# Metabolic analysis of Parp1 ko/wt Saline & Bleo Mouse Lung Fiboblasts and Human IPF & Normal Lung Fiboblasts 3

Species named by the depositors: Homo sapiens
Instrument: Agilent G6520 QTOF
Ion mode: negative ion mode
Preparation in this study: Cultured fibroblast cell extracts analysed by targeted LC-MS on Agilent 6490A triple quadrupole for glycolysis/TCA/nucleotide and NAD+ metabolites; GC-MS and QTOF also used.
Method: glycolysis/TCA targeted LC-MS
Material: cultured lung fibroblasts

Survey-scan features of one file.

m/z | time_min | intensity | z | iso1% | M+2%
426.019 | 22.48 | 5.8e2 | - | - | -
463.989 | 22.50 | 9.4e2 | - | - | -
208.071 | 22.50 | 6.6e2 | - | - | -
116.969 | 22.51 | 1.0e3 | - | - | -
1008.000 | 22.51 | 6.0e2 | - | - | -
362.052 | 22.53 | 5.8e2 | - | - | -
176.978 | 22.53 | 5.7e2 | - | - | -
276.932 | 22.55 | 9.1e2 | - | - | -
414.872 | 22.55 | 5.6e2 | - | - | -
230.916 | 22.55 | 4.9e2 | - | - | -
260.920 | 22.56 | 8.7e2 | - | - | -
193.053 | 22.56 | 8.4e2 | - | - | -
443.014 | 22.56 | 8.1e2 | - | - | -
171.137 | 22.56 | 5.8e2 | - | - | -
476.840 | 22.56 | 5.2e2 | - | - | -
249.033 | 22.58 | 1.1e3 | - | - | -
338.993 | 22.58 | 6.7e2 | - | - | -
176.984 | 22.58 | 6.1e2 | - | - | -
198.954 | 22.60 | 6.6e2 | - | - | -
354.954 | 22.60 | 6.3e2 | - | - | -
287.910 | 22.61 | 8.1e2 | - | - | -
959.980 | 22.63 | 1.3e3 | - | - | -
197.041 | 22.63 | 9.1e2 | - | - | -
1010.023 | 22.63 | 6.3e2 | - | - | -
256.236 | 22.65 | 9.8e2 | - | - | -
260.916 | 22.66 | 1.0e3 | - | - | -
248.972 | 22.66 | 9.3e2 | - | - | -
882.021 | 22.66 | 5.4e2 | - | - | -
275.014 | 22.66 | 5.2e2 | - | - | -
184.984 | 22.68 | 7.2e2 | - | - | -
211.935 | 22.68 | 5.8e2 | - | - | -
248.970 | 22.70 | 9.9e2 | - | - | -
329.918 | 22.70 | 8.2e2 | - | - | -
487.284 | 22.70 | 7.9e2 | - | - | -
439.875 | 22.70 | 6.9e2 | - | - | -
257.819 | 22.71 | 5.1e2 | - | - | -
350.854 | 22.75 | 5.2e2 | - | - | -
534.805 | 22.76 | 6.8e2 | - | - | -
318.885 | 22.76 | 5.6e2 | - | - | -
978.984 | 22.78 | 8.5e2 | - | - | -
1007.989 | 22.78 | 7.2e2 | - | - | -
909.049 | 22.78 | 6.7e2 | - | - | -
693.971 | 22.78 | 5.4e2 | - | - | -
1177.238 | 22.78 | 5.1e2 | - | - | -
211.931 | 22.80 | 5.2e2 | - | - | -
1010.016 | 22.80 | 5.0e2 | - | - | -
186.971 | 22.81 | 7.7e2 | - | - | -
581.957 | 22.81 | 6.9e2 | - | - | -
193.052 | 22.81 | 6.2e2 | - | - | -
289.910 | 22.81 | 5.2e2 | - | - | -
235.180 | 22.81 | 4.7e2 | - | - | -
398.864 | 22.83 | 5.0e2 | - | - | -
299.004 | 22.85 | 6.0e2 | - | - | -
263.050 | 22.85 | 4.9e2 | - | - | -
196.905 | 22.86 | 6.0e2 | - | - | -
276.933 | 22.88 | 1.1e3 | - | - | -
338.896 | 22.88 | 1.0e3 | - | - | -
143.106 | 22.88 | 8.7e2 | - | - | -
395.865 | 22.88 | 7.1e2 | - | - | -
281.248 | 22.88 | 5.5e2 | - | - | -
329.924 | 22.90 | 6.2e2 | - | - | -
441.865 | 22.90 | 5.2e2 | - | - | -
397.863 | 22.91 | 7.0e2 | - | - | -
152.936 | 22.91 | 6.1e2 | - | - | -
177.040 | 22.91 | 5.8e2 | - | - | -
984.003 | 22.93 | 1.1e3 | - | - | -
129.093 | 22.93 | 5.0e2 | - | - | -
475.840 | 22.95 | 5.2e2 | - | - | -
157.123 | 22.98 | 1.1e3 | - | - | -
193.052 | 22.98 | 7.8e2 | - | - | -
398.859 | 22.98 | 6.3e2 | - | - | -
325.018 | 22.98 | 5.1e2 | - | - | -
338.899 | 23.00 | 8.1e2 | - | - | -
208.066 | 23.00 | 6.4e2 | - | - | -
171.136 | 23.00 | 5.6e2 | - | - | -
119.135 | 23.01 | 1.2e3 | - | - | -
254.955 | 23.01 | 5.7e2 | - | - | -
287.911 | 23.03 | 8.8e2 | - | - | -
284.266 | 23.05 | 8.2e2 | - | - | -
212.930 | 23.05 | 6.2e2 | - | - | -
755.985 | 23.05 | 5.8e2 | - | - | -
176.981 | 23.05 | 5.4e2 | - | - | -
214.916 | 23.06 | 6.4e2 | - | - | -
882.021 | 23.06 | 5.2e2 | - | - | -
352.856 | 23.10 | 4.7e2 | - | - | -
313.907 | 23.11 | 1.2e3 | - | - | -
171.102 | 23.11 | 6.7e2 | - | - | -
197.038 | 23.13 | 5.1e2 | - | - | -
441.870 | 23.14 | 6.3e2 | - | - | -
329.920 | 23.16 | 1.1e3 | - | - | -
310.901 | 23.16 | 9.2e2 | - | - | -
116.966 | 23.16 | 7.8e2 | - | - | -
534.807 | 23.16 | 5.9e2 | - | - | -
350.856 | 23.16 | 5.3e2 | - | - | -
143.104 | 23.18 | 9.0e2 | - | - | -
255.822 | 23.18 | 5.7e2 | - | - | -
137.934 | 23.18 | 5.4e2 | - | - | -
121.029 | 23.18 | 4.9e2 | - | - | -
260.920 | 23.19 | 1.1e3 | - | - | -
241.215 | 23.19 | 5.6e2 | - | - | -
191.018 | 23.21 | 1.1e3 | - | - | -
978.975 | 23.21 | 6.7e2 | - | - | -
171.137 | 23.21 | 6.5e2 | - | - | -
261.057 | 23.23 | 1.3e3 | - | - | -
807.989 | 23.23 | 1.2e3 | - | - | -
134.895 | 23.23 | 6.4e2 | - | - | -
487.280 | 23.23 | 6.1e2 | - | - | -
439.874 | 23.24 | 7.7e2 | - | - | -
379.909 | 23.26 | 6.2e2 | - | - | -
285.098 | 23.28 | 1.1e3 | - | - | -
248.974 | 23.28 | 7.1e2 | - | - | -
197.042 | 23.28 | 5.6e2 | - | - | -
474.841 | 23.29 | 1.1e3 | - | - | -
318.887 | 23.31 | 6.1e2 | - | - | -
257.816 | 23.31 | 5.4e2 | - | - | -
198.951 | 23.33 | 6.7e2 | - | - | -
335.902 | 23.34 | 1.3e3 | - | - | -
274.879 | 23.34 | 5.5e2 | - | - | -
395.867 | 23.36 | 6.2e2 | - | - | -
257.819 | 23.36 | 5.3e2 | - | - | -
137.936 | 23.38 | 6.5e2 | - | - | -
152.936 | 23.38 | 6.4e2 | - | - | -
214.916 | 23.39 | 6.5e2 | - | - | -
193.055 | 23.41 | 7.2e2 | - | - | -
284.263 | 23.41 | 6.4e2 | - | - | -
505.986 | 23.41 | 5.0e2 | - | - | -
253.019 | 23.41 | 4.9e2 | - | - | -
380.908 | 23.43 | 8.3e2 | - | - | -
518.847 | 23.43 | 6.4e2 | - | - | -
293.893 | 23.43 | 5.7e2 | - | - | -
372.968 | 23.43 | 5.5e2 | - | - | -
177.039 | 23.43 | 5.3e2 | - | - | -
184.985 | 23.43 | 4.9e2 | - | - | -
198.998 | 23.44 | 5.9e2 | - | - | -
338.896 | 23.46 | 9.3e2 | - | - | -
256.234 | 23.46 | 9.1e2 | - | - | -
176.983 | 23.46 | 6.3e2 | - | - | -
121.030 | 23.46 | 6.2e2 | - | - | -
196.903 | 23.46 | 5.5e2 | - | - | -
212.934 | 23.46 | 5.0e2 | - | - | -
379.905 | 23.46 | 4.7e2 | - | - | -
440.873 | 23.48 | 1.3e3 | - | - | -
285.102 | 23.48 | 7.2e2 | - | - | -
248.970 | 23.49 | 7.2e2 | - | - | -
171.102 | 23.51 | 6.2e2 | - | - | -
176.978 | 23.51 | 5.2e2 | - | - | -
857.969 | 23.53 | 9.2e2 | - | - | -
209.934 | 23.54 | 1.0e3 | - | - | -
397.861 | 23.54 | 7.4e2 | - | - | -
338.982 | 23.54 | 5.1e2 | - | - | -
364.885 | 23.56 | 7.5e2 | - | - | -
350.855 | 23.56 | 5.6e2 | - | - | -
442.865 | 23.56 | 5.3e2 | - | - | -
284.270 | 23.56 | 5.1e2 | - | - | -
249.034 | 23.58 | 1.1e3 | - | - | -
116.965 | 23.58 | 8.1e2 | - | - | -
214.915 | 23.58 | 7.9e2 | - | - | -
364.888 | 23.59 | 1.0e3 | - | - | -
115.073 | 23.59 | 8.7e2 | - | - | -
198.996 | 23.59 | 6.3e2 | - | - | -
414.871 | 23.59 | 6.0e2 | - | - | -
198.952 | 23.59 | 5.8e2 | - | - | -
273.881 | 23.59 | 4.7e2 | - | - | -
255.822 | 23.61 | 6.1e2 | - | - | -
331.917 | 23.63 | 9.9e2 | - | - | -
978.976 | 23.63 | 7.5e2 | - | - | -
581.954 | 23.63 | 5.9e2 | - | - | -
1010.018 | 23.63 | 5.6e2 | - | - | -
1007.999 | 23.64 | 6.6e2 | - | - | -
134.891 | 23.64 | 5.0e2 | - | - | -
380.903 | 23.66 | 9.0e2 | - | - | -
152.934 | 23.66 | 6.5e2 | - | - | -
370.867 | 23.68 | 6.5e2 | - | - | -
173.076 | 23.68 | 6.5e2 | - | - | -
281.248 | 23.68 | 5.7e2 | - | - | -
257.820 | 23.68 | 5.1e2 | - | - | -
171.135 | 23.69 | 7.4e2 | - | - | -
274.881 | 23.69 | 6.5e2 | - | - | -
289.905 | 23.69 | 5.0e2 | - | - | -
241.216 | 23.69 | 4.9e2 | - | - | -
193.052 | 23.71 | 8.0e2 | - | - | -
984.002 | 23.74 | 9.8e2 | - | - | -
487.285 | 23.74 | 7.3e2 | - | - | -
968.000 | 23.76 | 1.1e3 | - | - | -
1005.970 | 23.76 | 8.2e2 | - | - | -
284.264 | 23.76 | 6.9e2 | - | - | -
398.859 | 23.76 | 4.9e2 | - | - | -
209.933 | 23.77 | 1.3e3 | - | - | -
331.918 | 23.77 | 9.5e2 | - | - | -
176.981 | 23.77 | 6.0e2 | - | - | -
257.818 | 23.77 | 4.7e2 | - | - | -
397.865 | 23.79 | 5.7e2 | - | - | -
372.970 | 23.79 | 5.1e2 | - | - | -
230.916 | 23.81 | 6.7e2 | - | - | -
350.859 | 23.81 | 6.4e2 | - | - | -
134.896 | 23.81 | 6.1e2 | - | - | -
1034.990 | 23.81 | 5.3e2 | - | - | -
414.878 | 23.82 | 7.1e2 | - | - | -
211.931 | 23.82 | 6.2e2 | - | - | -
287.911 | 23.84 | 1.0e3 | - | - | -
196.902 | 23.84 | 5.1e2 | - | - | -
176.044 | 23.86 | 1.1e3 | - | - | -
214.912 | 23.86 | 9.8e2 | - | - | -
354.954 | 23.86 | 5.7e2 | - | - | -
198.999 | 23.87 | 7.7e2 | - | - | -
186.972 | 23.89 | 8.0e2 | - | - | -
193.055 | 23.89 | 6.9e2 | - | - | -
177.037 | 23.89 | 5.3e2 | - | - | -
318.884 | 23.89 | 4.9e2 | - | - | -
214.915 | 23.91 | 6.0e2 | - | - | -
284.268 | 23.91 | 5.9e2 | - | - | -
129.092 | 23.91 | 5.3e2 | - | - | -
115.075 | 23.92 | 7.7e2 | - | - | -
379.905 | 23.92 | 6.7e2 | - | - | -
143.106 | 23.94 | 6.3e2 | - | - | -
441.869 | 23.94 | 5.3e2 | - | - | -
156.945 | 23.96 | 1.2e3 | - | - | -
176.047 | 23.99 | 1.0e3 | - | - | -
255.820 | 23.99 | 4.7e2 | - | - | -
171.101 | 24.01 | 6.5e2 | - | - | -
379.911 | 24.01 | 4.7e2 | - | - | -
331.920 | 24.02 | 8.4e2 | - | - | -
130.087 | 24.02 | 5.3e2 | - | - | -
487.281 | 24.04 | 6.7e2 | - | - | -
693.970 | 24.04 | 5.5e2 | - | - | -
287.909 | 24.07 | 9.2e2 | - | - | -
456.829 | 24.07 | 5.6e2 | - | - | -
281.243 | 24.07 | 4.7e2 | - | - | -
259.922 | 24.09 | 1.2e3 | - | - | -
581.952 | 24.09 | 6.2e2 | - | - | -
196.899 | 24.11 | 5.0e2 | - | - | -
397.861 | 24.12 | 7.6e2 | - | - | -
331.916 | 24.14 | 1.1e3 | - | - | -
171.133 | 24.14 | 5.0e2 | - | - | -
143.105 | 24.16 | 5.1e2 | - | - | -
329.921 | 24.17 | 9.5e2 | - | - | -
366.887 | 24.17 | 4.9e2 | - | - | -
440.873 | 24.19 | 1.2e3 | - | - | -
297.821 | 24.19 | 4.7e2 | - | - | -
249.036 | 24.21 | 1.2e3 | - | - | -
439.873 | 24.21 | 6.8e2 | - | - | -
176.983 | 24.21 | 6.5e2 | - | - | -
318.889 | 24.21 | 5.8e2 | - | - | -
372.966 | 24.21 | 5.2e2 | - | - | -
274.882 | 24.21 | 4.8e2 | - | - | -
311.909 | 24.22 | 1.3e3 | - | - | -
1063.014 | 24.22 | 7.6e2 | - | - | -
989.016 | 24.22 | 5.1e2 | - | - | -
379.907 | 24.22 | 5.1e2 | - | - | -
338.987 | 24.24 | 4.8e2 | - | - | -
209.931 | 24.26 | 1.2e3 | - | - | -
152.934 | 24.26 | 5.5e2 | - | - | -
370.866 | 24.26 | 4.7e2 | - | - | -
909.050 | 24.27 | 6.2e2 | - | - | -
212.932 | 24.27 | 5.8e2 | - | - | -
248.970 | 24.27 | 5.6e2 | - | - | -
171.138 | 24.27 | 5.1e2 | - | - | -
256.235 | 24.29 | 7.7e2 | - | - | -
487.288 | 24.29 | 6.4e2 | - | - | -
276.930 | 24.30 | 1.3e3 | - | - | -
230.917 | 24.30 | 7.2e2 | - | - | -
338.895 | 24.32 | 1.2e3 | - | - | -
199.000 | 24.32 | 7.3e2 | - | - | -
174.056 | 24.32 | 5.4e2 | - | - | -
143.109 | 24.32 | 5.4e2 | - | - | -
173.077 | 24.34 | 6.9e2 | - | - | -
518.849 | 24.34 | 5.3e2 | - | - | -
171.134 | 24.34 | 5.1e2 | - | - | -
475.840 | 24.34 | 4.8e2 | - | - | -
866.009 | 24.34 | 4.8e2 | - | - | -
354.954 | 24.35 | 5.8e2 | - | - | -
209.067 | 24.35 | 5.3e2 | - | - | -
198.953 | 24.35 | 5.1e2 | - | - | -
263.050 | 24.37 | 5.4e2 | - | - | -
130.087 | 24.39 | 4.7e2 | - | - | -
397.864 | 24.40 | 6.8e2 | - | - | -
116.963 | 24.42 | 7.7e2 | - | - | -
273.880 | 24.42 | 6.0e2 | - | - | -
318.885 | 24.42 | 6.0e2 | - | - | -
315.906 | 24.42 | 5.0e2 | - | - | -
414.877 | 24.42 | 4.8e2 | - | - | -
156.944 | 24.44 | 1.3e3 | - | - | -
285.049 | 24.45 | 6.4e2 | - | - | -
350.855 | 24.47 | 5.4e2 | - | - | -
211.931 | 24.47 | 5.1e2 | - | - | -
709.936 | 24.47 | 4.9e2 | - | - | -
287.911 | 24.49 | 9.2e2 | - | - | -
257.817 | 24.50 | 4.9e2 | - | - | -
442.862 | 24.50 | 4.8e2 | - | - | -
96.969 | 24.50 | 4.8e2 | - | - | -
249.037 | 24.52 | 1.1e3 | - | - | -
352.853 | 24.52 | 7.1e2 | - | - | -
338.899 | 24.54 | 8.9e2 | - | - | -
364.887 | 24.54 | 8.4e2 | - | - | -
256.235 | 24.55 | 7.8e2 | - | - | -
1007.999 | 24.55 | 6.0e2 | - | - | -
197.804 | 24.55 | 4.7e2 | - | - | -
578.812 | 24.57 | 5.1e2 | - | - | -
152.935 | 24.57 | 5.0e2 | - | - | -
442.867 | 24.57 | 4.9e2 | - | - | -
289.907 | 24.57 | 4.9e2 | - | - | -
324.944 | 24.57 | 4.7e2 | - | - | -
313.908 | 24.59 | 1.2e3 | - | - | -
198.954 | 24.59 | 6.5e2 | - | - | -
196.901 | 24.59 | 5.6e2 | - | - | -
534.806 | 24.64 | 6.0e2 | - | - | -
395.865 | 24.65 | 6.2e2 | - | - | -
212.931 | 24.65 | 6.0e2 | - | - | -
439.877 | 24.65 | 5.0e2 | - | - | -
176.980 | 24.65 | 4.9e2 | - | - | -
143.108 | 24.67 | 4.8e2 | - | - | -
352.856 | 24.67 | 4.7e2 | - | - | -
249.034 | 24.69 | 1.2e3 | - | - | -
193.052 | 24.69 | 7.4e2 | - | - | -
191.020 | 24.70 | 8.6e2 | - | - | -
744.078 | 24.70 | 6.0e2 | - | - | -
274.881 | 24.70 | 5.3e2 | - | - | -
209.065 | 24.70 | 5.2e2 | - | - | -
171.101 | 24.72 | 5.6e2 | - | - | -
294.886 | 24.72 | 4.8e2 | - | - | -
121.028 | 24.74 | 5.3e2 | - | - | -
116.997 | 24.74 | 5.1e2 | - | - | -
261.055 | 24.75 | 1.2e3 | - | - | -
186.973 | 24.75 | 9.1e2 | - | - | -
350.857 | 24.75 | 6.6e2 | - | - | -
177.039 | 24.75 | 6.1e2 | - | - | -
315.908 | 24.75 | 5.2e2 | - | - | -
230.916 | 24.75 | 5.0e2 | - | - | -
284.265 | 24.77 | 5.8e2 | - | - | -
372.969 | 24.77 | 5.1e2 | - | - | -
173.077 | 24.79 | 7.3e2 | - | - | -
518.844 | 24.82 | 4.7e2 | - | - | -
882.021 | 24.84 | 6.7e2 | - | - | -
354.956 | 24.84 | 6.6e2 | - | - | -
284.263 | 24.84 | 6.3e2 | - | - | -
999.017 | 24.84 | 5.1e2 | - | - | -
352.852 | 24.85 | 4.7e2 | - | - | -
380.905 | 24.87 | 1.0e3 | - | - | -
755.982 | 24.87 | 8.7e2 | - | - | -
143.107 | 24.87 | 6.7e2 | - | - | -
274.880 | 24.88 | 5.5e2 | - | - | -
285.098 | 24.92 | 1.0e3 | - | - | -
198.955 | 24.92 | 5.1e2 | - | - | -
290.901 | 24.92 | 4.7e2 | - | - | -
209.934 | 24.93 | 1.3e3 | - | - | -
959.971 | 24.93 | 9.1e2 | - | - | -
248.972 | 24.93 | 7.1e2 | - | - | -
211.930 | 24.93 | 5.8e2 | - | - | -
329.924 | 24.95 | 7.6e2 | - | - | -
196.902 | 24.95 | 5.4e2 | - | - | -
191.018 | 24.97 | 7.6e2 | - | - | -
487.284 | 24.97 | 6.6e2 | - | - | -
370.866 | 24.97 | 5.3e2 | - | - | -
354.951 | 24.97 | 5.1e2 | - | - | -
209.067 | 24.97 | 4.7e2 | - | - | -
272.886 | 25.00 | 1.2e3 | - | - | -
439.878 | 25.00 | 6.5e2 | - | - | -
115.077 | 25.00 | 6.1e2 | - | - | -
518.848 | 25.00 | 5.4e2 | - | - | -
1035.001 | 25.00 | 5.1e2 | - | - | -
1080.010 | 25.02 | 1.2e3 | - | - | -
1007.996 | 25.02 | 1.1e3 | - | - | -
1005.971 | 25.02 | 1.1e3 | - | - | -
116.966 | 25.02 | 1.1e3 | - | - | -
171.138 | 25.02 | 9.9e2 | - | - | -
709.940 | 25.02 | 9.6e2 | - | - | -
1046.010 | 25.02 | 8.7e2 | - | - | -
999.004 | 25.02 | 8.6e2 | - | - | -
1034.987 | 25.02 | 8.3e2 | - | - | -
1010.023 | 25.02 | 7.8e2 | - | - | -
866.007 | 25.02 | 7.1e2 | - | - | -
909.055 | 25.02 | 6.9e2 | - | - | -
984.165 | 25.02 | 6.8e2 | - | - | -
241.216 | 25.02 | 6.8e2 | - | - | -
994.025 | 25.02 | 4.9e2 | - | - | -
214.911 | 25.03 | 6.4e2 | - | - | -
257.819 | 25.05 | 4.8e2 | - | - | -
171.101 | 25.05 | 4.7e2 | - | - | -
191.020 | 25.07 | 7.4e2 | - | - | -
364.891 | 25.07 | 6.7e2 | - | - | -
137.936 | 25.07 | 5.0e2 | - | - | -
311.908 | 25.10 | 1.2e3 | - | - | -
256.236 | 25.10 | 1.0e3 | - | - | -
173.075 | 25.10 | 6.9e2 | - | - | -
248.043 | 25.10 | 5.8e2 | - | - | -
397.863 | 25.10 | 5.6e2 | - | - | -
331.920 | 25.12 | 7.9e2 | - | - | -
208.070 | 25.12 | 7.6e2 | - | - | -
318.886 | 25.13 | 5.3e2 | - | - | -
211.929 | 25.15 | 5.7e2 | - | - | -
274.877 | 25.17 | 6.5e2 | - | - | -
439.873 | 25.17 | 5.7e2 | - | - | -
1008.004 | 25.17 | 5.5e2 | - | - | -
209.066 | 25.17 | 5.1e2 | - | - | -
366.888 | 25.18 | 5.2e2 | - | - | -
198.954 | 25.18 | 5.0e2 | - | - | -
487.292 | 25.22 | 5.4e2 | - | - | -
152.933 | 25.22 | 5.3e2 | - | - | -
214.915 | 25.23 | 8.7e2 | - | - | -
325.016 | 25.23 | 5.0e2 | - | - | -
